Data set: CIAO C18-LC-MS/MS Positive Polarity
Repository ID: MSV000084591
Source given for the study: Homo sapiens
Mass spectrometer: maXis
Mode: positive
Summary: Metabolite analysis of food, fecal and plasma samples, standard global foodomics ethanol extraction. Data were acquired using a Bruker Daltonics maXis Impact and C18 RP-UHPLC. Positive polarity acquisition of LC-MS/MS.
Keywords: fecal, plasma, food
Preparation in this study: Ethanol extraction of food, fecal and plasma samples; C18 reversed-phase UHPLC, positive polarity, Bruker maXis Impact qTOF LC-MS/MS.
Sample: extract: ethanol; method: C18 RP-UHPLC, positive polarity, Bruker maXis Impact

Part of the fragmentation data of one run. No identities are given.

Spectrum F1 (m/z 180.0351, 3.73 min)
91.0540 | 6 / 93.0443 | 4 / 97.9671 | 4 / 105.0709 | 6 / 110.0050 | 8 / 120.0819 | 4 / 123.0793 | 5 / 137.0168 | 96 / 165.0115 | 100 / 166.0134 | 15 / 167.0074 | 4 / 180.0368 | 11

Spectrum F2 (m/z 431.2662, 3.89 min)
84.0781 | 2 / 112.0756 | 4 / 123.0424 | 4 / 149.1069 | 4 / 162.0905 | 3 / 164.0723 | 2 / 166.0840 | 4 / 180.1017 | 9 / 181.1019 | 3 / 193.1007 | 3 / 194.1051 | 4 / 195.1129 | 18 / 203.1549 | 6 / 204.1634 | 6 / 207.1120 | 5 / 208.0992 | 5 / 221.1264 | 7 / 234.1649 | 2 / 237.0979 | 3 / 244.0651 | 3 / 248.1512 | 11 / 262.1890 | 9 / 272.0795 | 3 / 304.1165 | 6 / 305.1253 | 3 / 306.1832 | 6 / 307.1889 | 100 / 308.1911 | 16 / 309.1474 | 2 / 314.1273 | 3 / 332.1266 | 2 / 354.1222 | 24 / 415.2358 | 3 / 416.0692 | 44 / 417.0732 | 5 / 431.2663 | 28

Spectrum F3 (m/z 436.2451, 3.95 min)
116.0720 | 4 / 124.0751 | 3 / 162.0902 | 11 / 164.0690 | 4 / 166.0848 | 6 / 180.1030 | 12 / 181.0988 | 7 / 182.0669 | 3 / 190.0885 | 3 / 192.1042 | 4 / 199.1082 | 3 / 204.1049 | 4 / 206.0811 | 5 / 208.0969 | 100 / 209.0962 | 26 / 210.1004 | 5 / 218.1181 | 4 / 220.0971 | 6 / 238.1087 | 50 / 239.1097 | 9 / 244.0636 | 3 / 272.0895 | 6 / 276.1237 | 13 / 277.1258 | 3 / 278.1413 | 16 / 293.1506 | 11 / 311.1595 | 21 / 354.1223 | 27 / 355.1260 | 6 / 376.1400 | 5 / 416.0708 | 52 / 417.0712 | 9 / 418.0686 | 6 / 418.1765 | 6 / 434.0789 | 39 / 434.2646 | 3

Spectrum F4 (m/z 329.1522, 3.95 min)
231.0568 | 71 / 232.0593 | 2 / 249.0677 | 2 / 272.1178 | 1 / 273.0905 | 2 / 286.1335 | 1 / 294.1256 | 4 / 312.1342 | 3 / 314.1300 | 100 / 315.1337 | 4 / 329.1501 | 1

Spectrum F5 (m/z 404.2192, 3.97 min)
109.0650 | 2 / 112.1119 | 1 / 120.0799 | 1 / 143.1193 | 1 / 148.0746 | 1 / 157.1053 | 1 / 161.1094 | 1 / 166.0859 | 4 / 168.0960 | 1 / 175.0867 | 2 / 176.0717 | 2 / 176.0929 | 1 / 180.1022 | 5 / 181.1030 | 1 / 193.0983 | 8 / 194.1008 | 2 / 207.1135 | 3 / 209.1657 | 1 / 215.1190 | 2 / 234.1321 | 2 / 243.1141 | 2 / 250.1095 | 2 / 261.1232 | 5 / 262.1310 | 5 / 263.1354 | 2 / 279.1348 | 19 / 280.1427 | 100 / 281.1449 | 12 / 282.1445 | 2 / 301.1551 | 1 / 342.1254 | 1 / 386.2046 | 1 / 402.2351 | 1 / 404.2175 | 13

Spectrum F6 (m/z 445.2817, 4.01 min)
84.0823 | 7 / 122.0963 | 5 / 124.0750 | 6 / 126.0913 | 11 / 148.0776 | 4 / 149.0219 | 5 / 149.1089 | 7 / 166.0874 | 7 / 168.1013 | 5 / 180.1019 | 32 / 181.1038 | 6 / 189.1361 | 6 / 193.1024 | 6 / 194.1095 | 7 / 195.1132 | 16 / 206.1185 | 6 / 207.1153 | 8 / 208.1133 | 5 / 209.0792 | 9 / 221.1292 | 60 / 222.1335 | 6 / 223.0962 | 9 / 248.1774 | 5 / 249.1586 | 6 / 261.1594 | 4 / 262.1647 | 5 / 274.1562 | 5 / 276.1135 | 5 / 276.2086 | 21 / 283.1121 | 6 / 319.1542 | 4 / 320.1971 | 24 / 321.2053 | 100 / 322.2092 | 25 / 443.1865 | 5 / 445.2820 | 63

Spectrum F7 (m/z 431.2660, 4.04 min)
95.0517 | 6 / 116.0711 | 5 / 123.0394 | 11 / 124.0770 | 5 / 139.0898 | 6 / 149.1046 | 8 / 157.0814 | 5 / 167.0870 | 5 / 180.1012 | 41 / 194.1060 | 5 / 195.1139 | 28 / 197.0811 | 10 / 209.0809 | 16 / 211.0912 | 8 / 212.0965 | 6 / 221.1286 | 19 / 223.0921 | 5 / 234.1585 | 7 / 237.1150 | 6 / 248.1521 | 13 / 255.1216 | 8 / 262.1865 | 5 / 271.0989 | 5 / 272.1245 | 5 / 288.1345 | 8 / 291.1370 | 5 / 301.1591 | 6 / 306.1804 | 11 / 307.1889 | 100 / 308.1936 | 20 / 343.1646 | 9 / 357.1510 | 6 / 369.1618 | 7 / 429.1658 | 6 / 429.2457 | 7 / 431.2659 | 25

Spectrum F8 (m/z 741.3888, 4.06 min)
89.0635 | 1 / 120.0817 | 1 / 123.0422 | 2 / 129.0557 | 1 / 137.0582 | 2 / 197.0777 | 1 / 211.0949 | 1 / 237.1185 | 1 / 271.1306 | 1 / 303.1710 | 1 / 323.1982 | 1 / 329.1637 | 1 / 332.1352 | 1 / 334.1264 | 1 / 352.1517 | 1 / 362.2025 | 1 / 369.0929 | 1 / 399.1916 | 1 / 403.1939 | 1 / 416.1472 | 1 / 429.2035 | 1 / 515.2615 | 1 / 739.3519 | 1 / 741.3895 | 100

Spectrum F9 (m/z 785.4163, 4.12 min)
87.0474 | 1 / 137.0613 | 1 / 209.0804 | 1 / 237.1091 | 1 / 271.1148 | 1 / 311.1503 | 1 / 313.1632 | 1 / 393.2004 | 1 / 397.1850 | 1 / 399.2025 | 1 / 403.1935 | 1 / 409.1830 | 1 / 410.1695 | 1 / 411.1911 | 1 / 493.2072 | 1 / 783.3295 | 1 / 785.4171 | 100

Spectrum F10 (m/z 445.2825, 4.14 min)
84.0815 | 2 / 123.0428 | 2 / 126.0926 | 9 / 128.1081 | 2 / 149.1078 | 6 / 163.1243 | 2 / 164.0733 | 2 / 166.0855 | 4 / 180.1022 | 21 / 181.1042 | 3 / 193.0964 | 3 / 194.1041 | 3 / 195.1127 | 17 / 196.1187 | 2 / 204.1628 | 2 / 207.1154 | 3 / 208.1188 | 3 / 209.0779 | 2 / 221.1285 | 18 / 222.1327 | 3 / 231.1478 | 2 / 235.1448 | 3 / 248.1545 | 8 / 249.1603 | 3 / 276.2084 | 11 / 299.1404 | 9 / 300.1448 | 5 / 301.1513 | 3 / 303.1932 | 4 / 317.1492 | 7 / 318.1546 | 3 / 320.1977 | 9 / 321.2057 | 100 / 322.2081 | 21 / 323.2095 | 3 / 445.2814 | 40

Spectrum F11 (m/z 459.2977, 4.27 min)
84.0789 | 4 / 89.0600 | 7 / 120.0808 | 3 / 123.0426 | 3 / 133.0869 | 8 / 140.1082 | 5 / 149.1135 | 3 / 155.0686 | 3 / 166.0874 | 9 / 180.1038 | 29 / 181.1027 | 5 / 193.0991 | 11 / 194.1058 | 5 / 195.1135 | 8 / 196.1229 | 4 / 207.1118 | 9 / 208.1220 | 7 / 219.1284 | 3 / 221.1298 | 25 / 222.1335 | 6 / 249.1615 | 7 / 262.1713 | 7 / 290.2220 | 10 / 293.1173 | 3 / 301.1680 | 3 / 333.1846 | 20 / 334.1899 | 100 / 335.2212 | 50 / 336.1925 | 5 / 336.2250 | 11 / 347.1701 | 3 / 375.1977 | 3 / 391.2028 | 3 / 435.2195 | 4 / 457.2827 | 3 / 459.2954 | 31

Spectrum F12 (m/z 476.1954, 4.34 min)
123.0416 | 2 / 135.0561 | 1 / 137.0603 | 1 / 172.0763 | 2 / 180.1018 | 2 / 184.0648 | 2 / 185.0721 | 5 / 197.0798 | 1 / 199.0877 | 49 / 200.0912 | 6 / 212.0824 | 3 / 227.0805 | 1 / 238.0968 | 1 / 241.0636 | 11 / 242.0647 | 1 / 270.1285 | 1 / 280.1106 | 1 / 298.1213 | 3 / 299.1243 | 2 / 348.1823 | 2 / 373.1328 | 1 / 390.1603 | 6 / 391.1542 | 2 / 459.1690 | 100 / 460.1714 | 34 / 461.1753 | 5 / 476.1960 | 15

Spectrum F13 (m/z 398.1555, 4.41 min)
91.0533 | 1 / 123.0413 | 2 / 123.0790 | 1 / 124.0761 | 2 / 137.0632 | 1 / 140.1418 | 2 / 166.0874 | 1 / 172.0982 | 9 / 180.1033 | 7 / 181.0911 | 1 / 209.0793 | 2 / 210.0392 | 11 / 211.0483 | 1 / 213.1206 | 1 / 221.1081 | 20 / 222.1143 | 5 / 247.1257 | 5 / 248.1288 | 1 / 253.0806 | 100 / 254.0841 | 12 / 255.0805 | 3 / 257.1348 | 1 / 265.1172 | 2 / 271.1200 | 2 / 273.1522 | 4 / 274.1064 | 4 / 275.1139 | 3 / 276.1294 | 1 / 279.0976 | 24 / 280.1003 | 6 / 281.0946 | 1 / 301.1581 | 1 / 357.1157 | 1 / 361.2867 | 2 / 375.1259 | 3 / 398.1559 | 16

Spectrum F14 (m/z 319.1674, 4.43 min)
106.0658 | 6 / 107.0742 | 3 / 120.0816 | 2 / 121.0896 | 1 / 121.0998 | 1 / 124.0758 | 8 / 126.0915 | 1 / 132.0814 | 4 / 134.0608 | 18 / 135.0679 | 6 / 136.0768 | 5 / 138.0925 | 2 / 148.0765 | 100 / 149.0813 | 12 / 150.0872 | 2 / 166.0874 | 53 / 167.0901 | 5 / 168.1011 | 1 / 176.0718 | 20 / 177.0761 | 1 / 178.0860 | 1 / 194.0822 | 57 / 195.0850 | 6 / 229.1352 | 2 / 231.1506 | 2 / 259.1461 | 3 / 273.1604 | 2 / 283.1469 | 1 / 301.1537 | 1

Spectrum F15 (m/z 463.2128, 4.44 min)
110.0727 | 3 / 123.0805 | 2 / 124.0752 | 3 / 131.0731 | 2 / 136.0778 | 2 / 138.0939 | 2 / 144.0700 | 2 / 156.0760 | 3 / 180.1026 | 18 / 181.0892 | 2 / 181.1045 | 3 / 183.0629 | 3 / 185.0711 | 8 / 193.0999 | 2 / 212.0733 | 2 / 227.0484 | 3 / 237.1054 | 2 / 255.1182 | 3 / 282.1266 | 3 / 303.1721 | 3 / 341.2131 | 5 / 343.1671 | 2 / 344.1754 | 12 / 403.1806 | 8 / 404.1856 | 4 / 429.1592 | 43 / 430.1629 | 15 / 431.1562 | 2 / 446.1839 | 26 / 446.3308 | 5 / 447.1706 | 100 / 447.3371 | 3 / 448.1745 | 35 / 449.1794 | 4 / 461.2476 | 2 / 461.3086 | 3

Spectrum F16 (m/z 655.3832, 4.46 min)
87.0440 | 23 / 89.0604 | 78 / 111.0437 | 12 / 113.0621 | 9 / 133.0868 | 100 / 134.0904 | 11 / 137.0592 | 13 / 155.0711 | 12 / 175.0997 | 7 / 177.1130 | 38 / 180.1024 | 7 / 181.0857 | 7 / 195.1241 | 8 / 197.0775 | 7 / 221.1384 | 13 / 225.1128 | 5 / 239.1506 | 10 / 243.1257 | 11 / 267.1230 | 7 / 283.1758 | 13 / 287.1485 | 6 / 295.1543 | 7 / 305.1664 | 6 / 327.2025 | 10 / 331.1740 | 6 / 337.1628 | 7 / 341.1495 | 8 / 415.2494 | 8 / 419.2290 | 7 / 437.2387 | 8 / 446.1859 | 6 / 468.1642 | 13 / 525.2859 | 6 / 652.3414 | 33 / 652.8485 | 13 / 653.3408 | 9

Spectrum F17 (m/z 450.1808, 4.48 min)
122.0613 | 1 / 171.0566 | 1 / 180.1021 | 1 / 185.0725 | 5 / 186.0743 | 2 / 192.0907 | 2 / 199.0888 | 8 / 200.0902 | 1 / 212.0846 | 2 / 241.0666 | 1 / 272.1054 | 4 / 332.1288 | 3 / 333.1345 | 2 / 334.1412 | 1 / 373.1321 | 23 / 374.1367 | 4 / 377.1515 | 12 / 378.1548 | 3 / 390.1590 | 100 / 391.1509 | 37 / 392.1485 | 10 / 393.1488 | 2 / 403.1803 | 3 / 415.1438 | 2 / 430.1651 | 2 / 430.3394 | 2 / 433.1522 | 6 / 434.1563 | 2 / 447.1679 | 2 / 448.1733 | 6 / 450.1808 | 16

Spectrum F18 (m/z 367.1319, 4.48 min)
107.0503 | 2 / 117.0341 | 5 / 130.0671 | 1 / 132.0832 | 1 / 135.0447 | 19 / 136.0495 | 2 / 144.0822 | 1 / 145.0292 | 18 / 146.0600 | 4 / 159.0927 | 2 / 163.0399 | 100 / 164.0438 | 12 / 165.0453 | 1 / 179.0686 | 1 / 188.0721 | 15 / 189.0744 | 2 / 205.0977 | 2 / 209.0795 | 1

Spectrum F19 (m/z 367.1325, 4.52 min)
116.0717 | 2 / 117.0345 | 6 / 124.0760 | 3 / 131.0019 | 3 / 135.0459 | 16 / 136.0497 | 3 / 137.0953 | 3 / 145.0286 | 20 / 145.1372 | 2 / 146.0601 | 8 / 149.0969 | 3 / 150.0602 | 2 / 159.0933 | 3 / 161.1008 | 2 / 163.0400 | 100 / 164.0453 | 7 / 165.0495 | 3 / 171.0878 | 3 / 175.1495 | 3 / 180.1032 | 10 / 181.0868 | 3 / 188.0723 | 16 / 191.0948 | 3 / 197.0807 | 5 / 197.1358 | 3 / 209.0808 | 6 / 221.1220 | 3 / 237.1122 | 5 / 244.0949 | 3 / 249.1094 | 3 / 251.0862 | 3 / 253.2017 | 3 / 307.1237 | 5 / 319.1072 | 2 / 365.1578 | 4 / 365.2017 | 5

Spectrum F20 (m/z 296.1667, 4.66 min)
81.0582 | 5 / 96.0815 | 18 / 106.0665 | 8 / 110.0610 | 39 / 121.0895 | 4 / 123.0829 | 4 / 124.0769 | 100 / 125.0843 | 52 / 126.0893 | 9 / 136.0776 | 35 / 137.0816 | 5 / 148.0809 | 4 / 164.0734 | 41 / 165.0745 | 4 / 166.0890 | 6 / 173.1343 | 4 / 180.1058 | 6 / 195.1014 | 4 / 197.1116 | 4 / 211.1263 | 43 / 212.1324 | 10 / 213.1395 | 4 / 223.1007 | 4 / 224.1401 | 7 / 225.1400 | 23 / 226.1476 | 5 / 239.1571 | 5 / 265.1419 | 7 / 269.1352 | 17 / 270.1407 | 14 / 271.1482 | 14 / 282.1420 | 4 / 283.1493 | 18 / 284.1541 | 7 / 285.1650 | 69 / 286.1672 | 8

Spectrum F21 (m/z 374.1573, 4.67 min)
215.0289 | 2 / 217.0451 | 1 / 230.0524 | 9 / 231.0599 | 15 / 232.0633 | 2 / 243.0608 | 27 / 244.0641 | 4 / 249.0709 | 1 / 253.0886 | 1 / 271.0833 | 1 / 272.0876 | 5 / 273.0909 | 1 / 295.1002 | 3 / 300.0834 | 2 / 314.1351 | 1 / 356.1467 | 100 / 357.1494 | 20 / 358.1523 | 2 / 374.1575 | 65

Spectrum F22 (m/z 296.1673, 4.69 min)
79.0554 | 3 / 81.0601 | 5 / 96.0830 | 11 / 110.0609 | 32 / 111.0640 | 4 / 120.0848 | 3 / 121.0946 | 3 / 122.0619 | 3 / 123.0449 | 3 / 123.0819 | 2 / 124.0777 | 100 / 125.0845 | 39 / 126.0918 | 6 / 136.0778 | 30 / 164.0725 | 36 / 165.0763 | 6 / 180.1036 | 7 / 210.1203 | 4 / 211.1266 | 42 / 212.1323 | 12 / 213.1393 | 4 / 224.1337 | 6 / 225.1427 | 19 / 226.1499 | 5 / 239.1600 | 5 / 261.1467 | 2 / 265.1362 | 6 / 269.1339 | 9 / 270.1427 | 9 / 271.1504 | 14 / 272.1577 | 3 / 282.1408 | 7 / 283.1482 | 14 / 284.1565 | 5 / 285.1644 | 47 / 286.1721 | 5

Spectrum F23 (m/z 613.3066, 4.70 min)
97.0657 | 1 / 181.0853 | 2 / 190.0871 | 1 / 195.1011 | 1 / 202.0873 | 8 / 249.1127 | 1 / 253.1096 | 1 / 267.1262 | 2 / 295.1573 | 2 / 311.1526 | 2 / 312.1697 | 2 / 313.1589 | 6 / 321.1625 | 14 / 322.1660 | 2 / 323.1447 | 1 / 325.1589 | 11 / 326.1631 | 2 / 341.1600 | 4 / 343.1696 | 4 / 353.1614 | 2 / 365.1516 | 100 / 366.1558 | 23 / 367.1579 | 3 / 374.1591 | 2 / 396.1319 | 2 / 447.2562 | 2 / 489.2254 | 3 / 490.2373 | 20 / 491.2388 | 4 / 569.3157 | 3 / 570.3082 | 2 / 592.3310 | 1 / 610.3640 | 1 / 611.2936 | 2 / 611.3457 | 4 / 613.3079 | 48

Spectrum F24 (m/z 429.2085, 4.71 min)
73.0302 | 2 / 89.0595 | 1 / 95.0492 | 1 / 97.0641 | 2 / 106.0679 | 1 / 111.0814 | 1 / 120.0813 | 2 / 123.0411 | 1 / 124.0792 | 2 / 133.0856 | 1 / 134.0986 | 2 / 137.0623 | 1 / 137.0973 | 1 / 145.1025 | 1 / 159.0993 | 1 / 161.1343 | 1 / 165.0934 | 3 / 166.0882 | 11 / 179.0970 | 6 / 180.1026 | 2 / 181.0883 | 2 / 193.0898 | 1 / 206.0879 | 1 / 209.0831 | 3 / 223.0967 | 2 / 225.0761 | 1 / 240.1105 | 1 / 255.1213 | 1 / 286.1115 | 3 / 287.1227 | 1 / 295.1501 | 1 / 301.1576 | 1 / 304.1211 | 100 / 305.1247 | 17 / 306.1040 | 2 / 343.1630 | 1

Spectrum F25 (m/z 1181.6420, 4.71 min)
343.1696 | 12 / 344.1743 | 3 / 374.1537 | 5 / 375.1555 | 3 / 396.1355 | 8 / 397.1454 | 2 / 467.2397 | 4 / 473.1574 | 2 / 589.3102 | 4 / 591.3235 | 100 / 592.3259 | 34 / 593.3267 | 10 / 613.3029 | 5 / 614.3182 | 5 / 655.3011 | 3 / 822.3375 | 3

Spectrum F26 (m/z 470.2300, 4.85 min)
95.0865 | 3 / 108.0445 | 5 / 123.0427 | 4 / 136.0754 | 2 / 152.0514 | 2 / 164.0714 | 7 / 166.0860 | 3 / 171.1197 | 2 / 180.0505 | 6 / 180.1014 | 6 / 181.0840 | 6 / 209.0797 | 7 / 221.1165 | 2 / 223.0969 | 2 / 237.1107 | 3 / 249.1089 | 3 / 251.0924 | 2 / 267.1198 | 6 / 281.1386 | 3 / 283.1105 | 5 / 285.1297 | 2 / 287.0831 | 3 / 289.1580 | 2 / 299.1402 | 3 / 309.1306 | 2 / 309.1699 | 2 / 311.1413 | 2 / 317.1507 | 2 / 327.1412 | 3 / 329.0978 | 4 / 343.1628 | 3 / 345.1458 | 100 / 346.1487 | 24 / 347.1078 | 70 / 347.1510 | 4 / 348.1096 | 11

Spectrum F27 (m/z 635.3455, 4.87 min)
123.0414 | 3 / 180.1027 | 10 / 209.0793 | 2 / 299.1389 | 3 / 301.1545 | 2 / 303.1746 | 2 / 313.1578 | 2 / 314.1334 | 2 / 315.1351 | 2 / 329.1584 | 2 / 332.1406 | 8 / 333.1409 | 3 / 343.1660 | 16 / 344.1681 | 3 / 348.2078 | 4 / 357.1463 | 7 / 358.1546 | 4 / 359.1564 | 3 / 386.1857 | 4 / 387.1928 | 100 / 388.1953 | 27 / 389.1985 | 4 / 392.2012 | 3 / 405.2102 | 2 / 406.2145 | 3 / 421.2354 | 5 / 447.2142 | 2 / 464.2195 | 27 / 465.2252 | 24 / 466.2336 | 14 / 467.2350 | 3 / 510.2617 | 15 / 511.2660 | 13 / 512.2704 | 3 / 589.3030 | 16 / 590.3052 | 5

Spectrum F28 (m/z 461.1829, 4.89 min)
123.0405 | 2 / 137.0574 | 2 / 139.0058 | 1 / 172.0700 | 1 / 180.1001 | 1 / 184.0641 | 4 / 185.0690 | 2 / 198.0838 | 1 / 199.0873 | 14 / 200.0880 | 2 / 201.1018 | 4 / 203.1177 | 4 / 227.0845 | 1 / 241.0639 | 2 / 255.1197 | 1 / 282.1247 | 2 / 347.1630 | 2 / 373.1642 | 1 / 374.1743 | 47 / 375.1778 | 15 / 376.1837 | 1 / 389.1983 | 2 / 401.1594 | 1 / 402.1678 | 7 / 403.1726 | 2 / 417.1933 | 100 / 418.1961 | 34 / 419.1988 | 5 / 443.1729 | 26 / 444.1765 | 8 / 444.3069 | 2 / 445.1773 | 1 / 461.1825 | 85

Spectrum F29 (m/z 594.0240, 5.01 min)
73.0292 | 7 / 89.0585 | 15 / 102.0671 | 8 / 113.0602 | 7 / 123.0407 | 7 / 124.0789 | 13 / 125.0595 | 5 / 133.0854 | 35 / 155.0983 | 5 / 165.0902 | 6 / 177.1116 | 14 / 180.1014 | 9 / 195.0997 | 12 / 209.0761 | 5 / 211.0953 | 9 / 255.1157 | 11 / 269.1347 | 10 / 289.1576 | 6 / 295.1526 | 6 / 303.1337 | 5 / 309.1290 | 5 / 311.1375 | 5 / 313.1557 | 5 / 337.1596 | 7 / 343.1648 | 100 / 344.1657 | 25 / 345.1712 | 7 / 451.1899 | 5 / 461.1723 | 7 / 466.2310 | 16 / 467.2298 | 10 / 469.1392 | 17 / 470.1338 | 5 / 532.2745 | 6 / 591.3127 | 21 / 592.3026 | 8

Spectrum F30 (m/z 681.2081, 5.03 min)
99.0430 | 12 / 107.0479 | 100 / 123.0402 | 27 / 137.0570 | 14 / 165.0513 | 14 / 180.1013 | 17 / 181.0819 | 20 / 197.0760 | 17 / 199.0753 | 40 / 200.0761 | 16 / 215.0673 | 31 / 231.0574 | 13 / 235.1290 | 14 / 239.0688 | 38 / 255.1195 | 18 / 266.1015 | 25 / 329.0849 | 13 / 331.1583 | 18 / 345.0683 | 13 / 345.1120 | 35 / 347.0883 | 33 / 371.0914 | 15 / 387.0852 | 18 / 413.1655 | 13 / 423.1164 | 12 / 441.1331 | 17 / 442.1358 | 13 / 451.1146 | 18 / 465.1297 | 18 / 481.1262 | 24 / 482.1275 | 13 / 556.2661 | 13 / 575.1638 | 38 / 576.1704 | 23 / 587.1636 | 20 / 679.3328 | 20

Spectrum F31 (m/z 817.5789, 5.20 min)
111.0818 | 7 / 123.0399 | 10 / 137.0573 | 19 / 180.1043 | 7 / 181.0804 | 8 / 193.0821 | 8 / 197.0733 | 8 / 209.0776 | 17 / 211.0927 | 12 / 223.0916 | 9 / 229.1420 | 7 / 237.1085 | 16 / 245.1567 | 8 / 253.1062 | 7 / 255.1182 | 12 / 269.1364 | 7 / 271.1161 | 10 / 329.1601 | 8 / 337.2495 | 16 / 343.1671 | 8 / 355.2641 | 100 / 356.2648 | 35 / 357.2640 | 8 / 373.2706 | 65 / 374.2762 | 15 / 385.1833 | 12 / 391.2822 | 13 / 425.2149 | 7 / 435.1917 | 7 / 443.2155 | 10 / 455.2256 | 9 / 459.2154 | 10 / 469.2088 | 8 / 475.2147 | 8 / 489.2221 | 7 / 815.4210 | 13

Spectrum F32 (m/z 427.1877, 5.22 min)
97.0630 | 4 / 99.0426 | 5 / 107.0849 | 4 / 111.0460 | 4 / 121.0593 | 4 / 123.0414 | 4 / 123.0778 | 5 / 124.0747 | 4 / 139.0386 | 30 / 152.0696 | 12 / 157.0984 | 5 / 163.0736 | 6 / 179.1066 | 6 / 180.1033 | 5 / 181.0829 | 6 / 200.0987 | 4 / 209.0773 | 6 / 223.0945 | 5 / 227.1756 | 4 / 229.1320 | 52 / 230.1355 | 6 / 243.1136 | 4 / 243.1468 | 6 / 244.1326 | 12 / 257.1326 | 6 / 267.1195 | 8 / 271.1417 | 12 / 289.1539 | 100 / 290.1571 | 18 / 297.1267 | 5 / 301.1548 | 5 / 302.1015 | 7 / 343.1640 | 5 / 355.2618 | 10 / 425.2083 | 4 / 427.1914 | 7

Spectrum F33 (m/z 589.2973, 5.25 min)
181.0851 | 4 / 197.0788 | 3 / 251.1213 | 3 / 255.1179 | 5 / 297.1227 | 7 / 301.1546 | 4 / 331.1691 | 5 / 333.1801 | 3 / 343.1643 | 16 / 344.1715 | 17 / 345.1768 | 5 / 346.1895 | 10 / 347.1950 | 3 / 348.2040 | 3 / 360.2050 | 20 / 361.2086 | 5 / 390.1809 | 18 / 391.1830 | 5 / 392.1954 | 3 / 403.1880 | 7 / 404.1957 | 24 / 405.1990 | 8 / 406.2109 | 3 / 418.2121 | 4 / 419.2170 | 13 / 420.2230 | 9 / 421.2355 | 4 / 445.1976 | 7 / 462.2014 | 100 / 463.2068 | 89 / 464.2142 | 46 / 465.2209 | 16 / 466.2249 | 6 / 558.0180 | 4 / 587.2849 | 25 / 589.2999 | 6

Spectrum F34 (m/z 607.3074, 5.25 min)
123.0403 | 6 / 123.0801 | 3 / 124.0759 | 3 / 137.0563 | 5 / 148.0755 | 26 / 149.0791 | 3 / 166.0858 | 100 / 167.0887 | 10 / 180.1009 | 19 / 181.0828 | 4 / 195.0991 | 6 / 197.0795 | 4 / 231.1488 | 4 / 253.1058 | 3 / 255.1197 | 6 / 273.1594 | 18 / 274.1601 | 4 / 287.1418 | 6 / 291.1698 | 31 / 292.1696 | 3 / 299.1389 | 18 / 300.1418 | 7 / 301.1560 | 14 / 303.1700 | 11 / 305.1498 | 3 / 323.1420 | 4 / 329.1569 | 5 / 358.1490 | 3 / 359.1593 | 3 / 452.2192 | 6 / 462.1987 | 6 / 480.1236 | 8 / 480.2087 | 13 / 481.2138 | 7 / 482.2217 | 8 / 587.2842 | 4

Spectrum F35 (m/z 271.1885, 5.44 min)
79.0529 | 6 / 95.0857 | 5 / 107.0855 | 10 / 109.0658 | 10 / 109.1022 | 5 / 111.0442 | 8 / 111.0798 | 9 / 119.0873 | 7 / 121.1017 | 9 / 123.0795 | 11 / 123.1189 | 5 / 125.0601 | 5 / 125.0975 | 6 / 137.0585 | 8 / 139.1117 | 6 / 147.1163 | 6 / 149.0985 | 5 / 151.0737 | 6 / 151.1109 | 9 / 153.0880 | 5 / 153.1278 | 5 / 159.1171 | 5 / 169.0852 | 6 / 181.0716 | 6 / 269.1294 | 7 / 271.1877 | 100

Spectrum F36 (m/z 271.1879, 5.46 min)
95.0863 | 11 / 97.0646 | 11 / 101.0603 | 6 / 111.0461 | 6 / 113.0586 | 5 / 119.0847 | 8 / 121.1015 | 14 / 123.0796 | 10 / 137.0938 | 11 / 139.0060 | 7 / 139.0722 | 8 / 157.0169 | 10 / 169.0829 | 5 / 195.0991 | 6 / 271.1885 | 100

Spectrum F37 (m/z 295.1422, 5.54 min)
95.0838 | 9 / 118.0611 | 5 / 119.0845 | 11 / 120.0782 | 11 / 121.0613 | 8 / 123.0755 | 15 / 123.1154 | 5 / 130.0607 | 10 / 132.0789 | 7 / 135.0797 | 7 / 136.0711 | 11 / 139.0033 | 10 / 139.0724 | 8 / 153.0201 | 8 / 164.0715 | 6 / 175.1092 | 7 / 179.1033 | 6 / 181.0806 | 7 / 209.0822 | 7 / 218.0944 | 7 / 219.0860 | 7 / 220.0989 | 9 / 221.1019 | 16 / 222.1113 | 16 / 233.1053 | 8 / 234.1106 | 12 / 235.0918 | 8 / 235.1196 | 50 / 236.1242 | 19 / 237.1084 | 7 / 249.1335 | 21 / 277.1262 | 10 / 280.1176 | 39 / 281.1213 | 7 / 293.1303 | 9 / 295.1389 | 100

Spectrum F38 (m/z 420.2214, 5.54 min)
97.0628 | 1 / 123.0789 | 1 / 124.0722 | 2 / 130.0632 | 17 / 131.0677 | 2 / 164.0674 | 2 / 166.0834 | 32 / 167.0871 | 3 / 178.0821 | 1 / 180.0985 | 10 / 222.1082 | 1 / 235.1195 | 2 / 277.1273 | 2 / 280.1151 | 4 / 291.1642 | 1 / 294.1282 | 1 / 295.1392 | 100 / 296.1419 | 20 / 297.1469 | 2

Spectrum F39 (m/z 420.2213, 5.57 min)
124.0749 | 1 / 130.0630 | 13 / 131.0669 | 2 / 164.0685 | 2 / 166.0836 | 25 / 167.0877 | 3 / 180.0988 | 8 / 181.1019 | 1 / 222.1109 | 1 / 235.1196 | 2 / 249.1354 | 2 / 277.1299 | 3 / 280.1167 | 3 / 291.1652 | 1 / 295.1393 | 100 / 296.1429 | 18 / 297.1458 | 2

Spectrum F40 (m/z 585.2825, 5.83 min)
89.0610 | 10 / 123.0413 | 26 / 123.0789 | 10 / 137.0572 | 18 / 163.0742 | 13 / 177.0877 | 12 / 180.1075 | 16 / 181.0831 | 31 / 183.0615 | 13 / 193.0839 | 22 / 195.1006 | 13 / 197.0797 | 12 / 209.0797 | 20 / 211.0968 | 11 / 227.1171 | 9 / 235.1336 | 12 / 237.1095 | 16 / 239.1259 | 9 / 251.0927 | 14 / 253.1366 | 11 / 255.1191 | 15 / 267.1246 | 15 / 271.1151 | 9 / 277.1401 | 11 / 279.1184 | 10 / 283.1116 | 13 / 297.1240 | 100 / 298.1258 | 14 / 299.1396 | 45 / 301.1545 | 9 / 311.1487 | 12 / 323.1483 | 17 / 329.1638 | 16 / 558.0218 | 42 / 583.2550 | 56 / 585.2737 | 50
